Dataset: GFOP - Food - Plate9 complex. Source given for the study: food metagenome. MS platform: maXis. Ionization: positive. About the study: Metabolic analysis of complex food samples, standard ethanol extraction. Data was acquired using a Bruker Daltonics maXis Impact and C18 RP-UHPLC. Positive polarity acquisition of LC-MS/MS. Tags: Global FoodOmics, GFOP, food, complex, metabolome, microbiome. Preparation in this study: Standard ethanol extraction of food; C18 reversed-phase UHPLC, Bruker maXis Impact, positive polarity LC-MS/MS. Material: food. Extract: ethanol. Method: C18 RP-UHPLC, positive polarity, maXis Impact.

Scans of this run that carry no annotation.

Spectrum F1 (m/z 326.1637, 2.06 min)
strong (>30%): 148.0635 220.1198
medium (5-30%): 107.0501 136.0612 221.1241 280.1618 326.1640
weak (<5%): 149.0116 149.0650 162.0813 185.0847 202.1087 223.0815 281.1723

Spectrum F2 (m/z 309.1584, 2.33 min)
strong (>30%): 129.0282 181.0504 225.0764 275.0924
medium (5-30%): 146.0318 148.0770 151.0374 173.0545 180.1038 188.0480 231.0668 260.0717 276.0954 280.1220

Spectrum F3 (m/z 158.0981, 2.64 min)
strong (>30%): 143.0738
medium (5-30%): 90.0483 115.0555 117.0596 130.0678 142.0649 144.0797 158.0990
weak (<5%): 78.9973 91.0546 116.0607 129.0724 156.0825

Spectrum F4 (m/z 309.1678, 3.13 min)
strong (>30%): 207.0669 251.0924
medium (5-30%): 119.0499 147.0445 175.0400 208.0694 236.0695 252.0936
weak (<5%): 136.0758 164.0480 225.0742 238.1562 275.0909 309.1719

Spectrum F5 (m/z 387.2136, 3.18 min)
strong (>30%): 111.0548 157.0611 387.2120
medium (5-30%): 132.0674 139.0481 158.0605 176.1093 254.0999 341.2056
weak (<5%): 127.0859

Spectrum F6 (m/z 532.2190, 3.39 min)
strong (>30%): 473.1451
medium (5-30%): 275.0923 297.1145 325.1079 342.1116 474.1489 532.2186
weak (<5%): 231.0661 265.0865 276.0977 293.0822 357.1360 458.1204 475.1509

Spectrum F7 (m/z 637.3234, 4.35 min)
strong (>30%): 343.1664 344.1741 637.3232
medium (5-30%): 345.1772 469.2573 470.2613 512.2406
weak (<5%): 346.1808 468.2500 513.2424

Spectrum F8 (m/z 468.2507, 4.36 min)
strong (>30%): 344.1742 466.2910
medium (5-30%): 110.0730 126.0925 156.0781 180.1033 285.1613 343.1666 345.1812 420.2861 468.2543
weak (<5%): 123.0540 346.1808 422.3029

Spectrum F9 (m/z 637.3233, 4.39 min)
strong (>30%): 333.0638 343.1655 344.1736 637.3239
medium (5-30%): 303.1348 311.0861 325.1605 325.2014 339.0881 345.1768 468.2498 469.2570 512.2403 635.3177

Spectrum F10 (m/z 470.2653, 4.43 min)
strong (>30%): 156.0780 345.1818 470.2657
medium (5-30%): 110.0720 126.0926 166.0875 180.1045 285.1602 344.1724 346.1858 468.3070
weak (<5%): 128.0703 147.1174 272.1529

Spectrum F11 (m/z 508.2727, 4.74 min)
strong (>30%): 136.0761 255.2109 392.2946 393.2990 410.3068 508.2739
medium (5-30%): 137.0808 138.0910 161.1326 256.2157 273.2232 353.1771 411.3102 506.2568

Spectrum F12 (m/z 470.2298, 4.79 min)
strong (>30%): 345.1458
medium (5-30%): 180.1038 346.1489 468.3097
weak (<5%): 133.1049 142.0286 147.1142 156.0779 159.1185 161.1327 187.1528 344.1734 435.2458 468.2578

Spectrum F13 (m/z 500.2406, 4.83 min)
strong (>30%): 345.1458 346.1479 363.1585
medium (5-30%): 124.0755 138.0897 182.0805 301.1530 303.1353 348.1314 364.1585 373.2161 375.1526 498.2936
weak (<5%): 273.1681

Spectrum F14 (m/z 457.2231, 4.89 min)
strong (>30%): 95.0492 112.0773 123.0449 133.1009 145.1049 147.1186 151.0761 168.1029 171.1149 180.1037 197.1330 227.1813 344.1753 455.2645

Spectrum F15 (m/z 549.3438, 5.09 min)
strong (>30%): 299.1764 300.1834 549.3437
medium (5-30%): 301.1873 424.2599 425.2676 426.2719 547.3284
weak (<5%): 422.2452 423.2514

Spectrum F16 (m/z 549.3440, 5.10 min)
strong (>30%): 299.1765 300.1837 549.3436
medium (5-30%): 301.1876 424.2601 425.2674 426.2722 547.3292
weak (<5%): 422.2448 423.2522

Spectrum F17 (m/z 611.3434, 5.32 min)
strong (>30%): 150.0921 168.1030 275.1764 293.1869
medium (5-30%): 108.0818 151.0957 169.1059 233.1648 276.1797 294.1907 301.1553 302.1585 611.3450
weak (<5%): 180.1027

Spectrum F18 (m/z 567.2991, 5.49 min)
strong (>30%): 487.3421 488.3459
medium (5-30%): 175.1472 180.1030 235.1712 489.3437 564.3662 565.3693 567.2989
weak (<5%): 151.1123 189.1615 317.2128 441.3372 469.3354

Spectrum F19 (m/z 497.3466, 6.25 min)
strong (>30%): 81.0705 93.0708 95.0873 109.0999 121.1005 145.1005 149.0955 161.1344 163.1486 165.0913 171.1180 187.1514 221.1537 495.3240

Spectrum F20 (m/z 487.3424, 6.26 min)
strong (>30%): 487.3406
medium (5-30%): 107.0863 119.0865 133.1027 135.1207 145.1044 159.1150 165.0930 175.1491 187.1485 201.1636 469.3322 484.3429 485.3473

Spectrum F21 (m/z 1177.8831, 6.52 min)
strong (>30%): 357.2804 358.2834 375.2905
medium (5-30%): 339.2694 359.2866 376.2939 767.5817 785.5925 786.5959
weak (<5%): 340.2726 393.3010 768.5851 787.5995

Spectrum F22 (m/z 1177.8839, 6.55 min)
strong (>30%): 357.2803
medium (5-30%): 339.2697 358.2834 375.2909 785.5926 786.5959
weak (<5%): 359.2869 376.2941 767.5824

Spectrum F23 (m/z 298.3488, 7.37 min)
strong (>30%): 298.3482
medium (5-30%): 83.0857 95.0865 107.0885 109.1044 111.1181 119.0861 121.1017 123.1187 147.1158 158.1909 175.1513 186.2259 282.3184

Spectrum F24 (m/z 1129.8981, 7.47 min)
strong (>30%): 359.2958
medium (5-30%): 341.2851 360.2990
weak (<5%): 149.1335 169.1235 195.1392 209.1547 223.1705 245.2275 249.1862 263.2017 323.2747 342.2886 361.3021

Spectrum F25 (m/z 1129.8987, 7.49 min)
strong (>30%): 359.2957
medium (5-30%): 341.2849 360.2990
weak (<5%): 149.1333 163.1490 177.1653 195.1388 209.1550 223.1702 249.1861 263.2018 323.2747 342.2887 361.3021

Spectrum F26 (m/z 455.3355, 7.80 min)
strong (>30%): 455.3336
medium (5-30%): 115.0366 135.1174 149.1314 165.0907 363.2974
weak (<5%): 109.1028 453.3597

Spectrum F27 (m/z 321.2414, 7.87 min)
strong (>30%): 321.2405
medium (5-30%): 321.3252

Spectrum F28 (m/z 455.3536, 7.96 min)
strong (>30%): 455.3501
medium (5-30%): 119.0865 135.1161 147.1182 161.1382 165.0923 173.1366 189.1654 452.5172 453.2900 453.5215
weak (<5%): 165.1318 285.2618 453.3824

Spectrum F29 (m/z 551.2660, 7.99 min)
strong (>30%): 523.2712 551.2668
medium (5-30%): 121.1046 175.1454 277.2150 451.2528 495.2756 505.2751 524.2669 536.2405 537.2529 548.3761 549.3728
weak (<5%): 345.2770

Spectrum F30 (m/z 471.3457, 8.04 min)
strong (>30%): 471.3456
medium (5-30%): 93.0701 321.2754
weak (<5%): 121.1035 134.0913 317.2513 468.3584 469.3396

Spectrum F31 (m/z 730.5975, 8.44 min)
strong (>30%): 712.5878 713.5907
medium (5-30%): 128.0712 714.5942
weak (<5%): 255.2109 710.5722

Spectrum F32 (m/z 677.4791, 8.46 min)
strong (>30%): 677.4800
medium (5-30%): 350.2636 353.2664
weak (<5%): 283.2479 349.2688 350.7604 674.4591 675.3788 675.4314 675.4924

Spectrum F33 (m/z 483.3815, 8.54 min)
strong (>30%): 481.3640 483.3788
medium (5-30%): 480.5519
weak (<5%): 321.2722 481.5505

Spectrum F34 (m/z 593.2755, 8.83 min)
strong (>30%): 593.2767
medium (5-30%): 533.2567 534.2623 591.2609 591.3875 591.4476
weak (<5%): 135.1156 277.2212 279.2375 344.1693 460.2268 564.2438 590.4144 590.4681

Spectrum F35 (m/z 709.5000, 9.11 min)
strong (>30%): 709.5034
medium (5-30%): 255.2118 337.2350 535.4516 690.5484 691.5522 692.5555 694.5801 696.5959 706.5114 707.4839
weak (<5%): 663.5287 693.5610 706.4680

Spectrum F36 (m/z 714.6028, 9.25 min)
strong (>30%): 337.2350 711.5154 712.5187 714.6035
medium (5-30%): 162.1272 255.2092 338.2384 693.5594 694.5668 696.5930 697.5992
weak (<5%): 597.4137 695.5879 698.5995

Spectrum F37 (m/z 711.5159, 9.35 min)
strong (>30%): 692.5593 693.5632 711.5146
medium (5-30%): 255.2119 337.2367 694.5709 696.5952 697.6012 709.5125
weak (<5%): 128.0699 338.2358 690.5402 692.4484 708.4914

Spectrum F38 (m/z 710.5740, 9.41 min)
strong (>30%): 692.5613 693.5648
medium (5-30%): 128.0695 255.2107 694.5687 696.5881
weak (<5%): 256.2133 535.4509 568.5323 690.5453 695.5806 708.5534 710.5808

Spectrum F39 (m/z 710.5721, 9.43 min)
strong (>30%): 692.5598 693.5644
medium (5-30%): 128.0718 255.2113 568.5302 694.5720 696.5975 697.5932
weak (<5%): 535.4498 536.4583 674.5555 675.5466 707.4911 710.5653

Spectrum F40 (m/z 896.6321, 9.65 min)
strong (>30%): 282.2802 554.5133 555.5189 572.5251 573.5282
medium (5-30%): 264.2689 272.2589 300.2910 318.3022 536.5066 537.5084 556.5224
weak (<5%): 265.2599 574.5358

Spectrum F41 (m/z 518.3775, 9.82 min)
strong (>30%): 361.1935 362.1954 417.2573
medium (5-30%): 270.3188 305.1310 306.1377 418.2635 473.3150 474.3196
weak (<5%): 249.0689 363.1992

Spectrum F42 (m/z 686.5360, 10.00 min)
strong (>30%): 294.2452 357.2795 668.5314
medium (5-30%): 136.0749 142.1600 149.1358 161.1355 215.1808 295.2480 312.2558 355.2679 358.2845 669.5288 672.5383

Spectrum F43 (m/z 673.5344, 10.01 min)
strong (>30%): 309.2589 355.2646 357.2799
medium (5-30%): 245.1553 299.2594 310.2639 337.2539 338.2579 356.2669 358.2820 371.2596 373.2747 430.3297 671.4842

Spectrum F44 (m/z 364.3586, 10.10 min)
strong (>30%): 364.3584
medium (5-30%): 308.2960
weak (<5%): 81.0726 98.0593

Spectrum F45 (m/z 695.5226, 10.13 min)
strong (>30%): 695.5211
medium (5-30%): 262.2535 337.2364 552.5347 553.5394
weak (<5%): 280.2661 326.3041 338.2428 356.2714 395.2574 518.4910 554.5441 676.5665 693.5145

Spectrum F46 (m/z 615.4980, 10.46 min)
strong (>30%): 615.4978
medium (5-30%): 107.0854 133.1025 145.1016 147.1169 149.1316 161.1342 175.1523 189.1667 261.2207 337.2753 523.4582 541.4612 597.4851

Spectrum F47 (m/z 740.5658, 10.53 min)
strong (>30%): 740.5638
medium (5-30%): 262.2522
weak (<5%): 99.0811 250.2557 737.4991 738.5089 738.5530

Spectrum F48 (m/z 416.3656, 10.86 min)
strong (>30%): 151.0764
medium (5-30%): 150.0685 152.0816 177.0919 191.1080 416.3656
weak (<5%): 122.0737 123.0806 135.0811 164.0831 192.1111 205.1227

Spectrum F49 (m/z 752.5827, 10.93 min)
strong (>30%): 255.2108 692.5605 693.5660 752.5822
medium (5-30%): 256.2148 535.4509 536.4513 645.5228 646.5233 674.5499 675.5545 694.5704 734.5699 735.5743

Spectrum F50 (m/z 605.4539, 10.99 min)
strong (>30%): 605.4552
medium (5-30%): 325.2157 326.2181 603.4984
weak (<5%): 321.2440 327.2196 334.2364 380.2483 438.2880 448.3012 505.3293 602.4863 602.5233 603.4329

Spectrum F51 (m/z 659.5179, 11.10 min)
strong (>30%): 657.5073 659.5211
medium (5-30%): 321.2405
weak (<5%): 339.2939 357.2819 592.5297 656.4908

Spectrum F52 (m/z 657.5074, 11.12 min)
strong (>30%): 657.5058
medium (5-30%): 355.2635
weak (<5%): 245.1537 309.2628 310.2531 319.2275 321.2439 337.2573 339.2900 356.2685 357.2758 373.2697 592.5313 655.4907

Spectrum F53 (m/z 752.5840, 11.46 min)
strong (>30%): 255.2115 692.5619 693.5637 752.5807
medium (5-30%): 256.2152 535.4520 536.4544 645.5206 674.5488 675.5510 694.5686 734.5717 735.5793
weak (<5%): 646.5280

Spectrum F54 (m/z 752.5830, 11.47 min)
strong (>30%): 255.2117 692.5616 693.5641 752.5811
medium (5-30%): 161.0980 256.2123 535.4542 645.5247 646.5273 674.5491 675.5566 694.5665 734.5717 735.5685

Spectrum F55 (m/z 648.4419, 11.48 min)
strong (>30%): 648.4427
medium (5-30%): 313.2753 380.2443
weak (<5%): 299.2600 389.2544 409.2712 447.2942 467.8258 496.8334 525.3591 563.3734 621.4129

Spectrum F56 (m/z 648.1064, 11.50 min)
strong (>30%): 313.2741 648.1076
medium (5-30%): 299.2615 300.2584 314.2779 353.2686 438.2795 505.3387 646.4991

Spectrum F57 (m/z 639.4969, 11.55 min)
strong (>30%): 639.4958
medium (5-30%): 357.2783
weak (<5%): 95.0885 177.1654

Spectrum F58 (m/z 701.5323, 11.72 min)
strong (>30%): 701.5283
medium (5-30%): 255.2044 293.2119 419.2528 699.5217
weak (<5%): 149.1303 294.2220 319.2251 409.3335 420.2575 698.4559

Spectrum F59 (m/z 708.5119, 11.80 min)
strong (>30%): 495.2659 551.3285 552.3329 607.3903 608.3962 663.4528 664.4568
medium (5-30%): 439.2051 496.2699 609.3936 665.4626 708.5161
weak (<5%): 553.3367 694.5755

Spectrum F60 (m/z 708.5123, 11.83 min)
strong (>30%): 495.2672 551.3280 552.3322 607.3912 608.3944 663.4531 664.4577
medium (5-30%): 439.2041 496.2696 553.3333 609.4000 665.4608 708.5110
weak (<5%): 440.2090

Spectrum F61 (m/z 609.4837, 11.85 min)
strong (>30%): 609.4855
medium (5-30%): 325.2118 326.2211
weak (<5%): 119.0878 159.0943 594.4614 607.4608

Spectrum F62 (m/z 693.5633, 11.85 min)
strong (>30%): 693.5636
medium (5-30%): 353.2682
weak (<5%): 136.0737 255.2116 354.2732 363.2940 674.5494 675.5640 676.5607 677.5676 690.5402 691.4626 691.5182 691.5544

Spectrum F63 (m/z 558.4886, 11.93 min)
strong (>30%): 558.4883
medium (5-30%): 540.4780 541.4809
weak (<5%): 125.0980 128.0686 165.0938 416.3883 417.3884 512.4811 540.4011 542.4839

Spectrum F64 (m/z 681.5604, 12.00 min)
strong (>30%): 681.5644
medium (5-30%): 615.4955 679.5441
weak (<5%): 353.2655 367.2748 380.2542 616.5035 678.4120 679.4051 679.4548

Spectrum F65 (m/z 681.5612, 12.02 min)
strong (>30%): 681.5628
medium (5-30%): 615.4960 679.5336
weak (<5%): 367.2804 616.4756 678.4121 679.4639

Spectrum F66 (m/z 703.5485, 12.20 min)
strong (>30%): 703.5483
medium (5-30%): 321.2389 383.3177 447.3047 615.4985
weak (<5%): 293.2163 411.3479 448.3182 616.5091 641.5095 649.4108 701.5323

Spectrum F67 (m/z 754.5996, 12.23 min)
strong (>30%): 255.2128 692.5590 693.5660 694.5741 695.5802 752.5804 754.5969
medium (5-30%): 256.2133 537.4672 674.5469 675.5501 676.5621 677.5751 751.5658

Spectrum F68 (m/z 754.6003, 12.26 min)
strong (>30%): 255.2121 676.5656 692.5602 693.5613 694.5755 695.5784 752.5794 754.5956
medium (5-30%): 535.4515 645.5187 647.5357 674.5466 677.5677 734.5721

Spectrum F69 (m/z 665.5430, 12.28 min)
strong (>30%): 663.5333 665.5477
medium (5-30%): 463.3570 464.3597
weak (<5%): 662.5128 663.4456 663.6949

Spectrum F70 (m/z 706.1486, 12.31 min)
strong (>30%): 703.5514 706.1476
medium (5-30%): 293.2072 447.2926 615.4967 704.5524
weak (<5%): 389.2539 467.3084 505.3463 563.3726 617.5106 679.4630

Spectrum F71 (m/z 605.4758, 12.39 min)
strong (>30%): 605.4743
medium (5-30%): 327.2336 327.2546 355.2838 383.3130 411.3499 467.4170
weak (<5%): 127.1146 349.2399 405.3047 412.3438 439.3838 468.4144 489.3861

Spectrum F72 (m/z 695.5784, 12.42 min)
strong (>30%): 695.5782
medium (5-30%): 367.2780 676.5744 678.5801 679.5909 692.5593 693.5714
weak (<5%): 255.2111 535.4495 537.4717 629.5001 674.5601 675.5624 677.5656

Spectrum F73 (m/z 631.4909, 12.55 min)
strong (>30%): 631.4904
medium (5-30%): 327.2512 349.2385 521.4553 522.4551 543.4448

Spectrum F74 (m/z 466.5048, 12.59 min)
strong (>30%): 242.2469 464.4849

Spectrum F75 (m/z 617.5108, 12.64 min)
strong (>30%): 540.0010 617.5150
medium (5-30%): 351.9659 477.9912 558.0242

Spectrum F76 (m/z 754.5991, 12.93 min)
strong (>30%): 255.2122 694.5752 695.5825 754.5974
medium (5-30%): 537.4653 647.5361 676.5671 677.5704 692.5632 693.5679 696.5875 736.5842 737.5905 752.5811

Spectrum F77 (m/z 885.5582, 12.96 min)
strong (>30%): 547.2363 607.2548 608.2585 885.5490
medium (5-30%): 548.2363 549.2368 579.2647 606.2498 609.2629 857.5504 858.5585
weak (<5%): 591.2635 607.1678 859.5833

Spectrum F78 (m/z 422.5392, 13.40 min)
strong (>30%): 131.0022 149.0144 167.0237
medium (5-30%): 331.2126
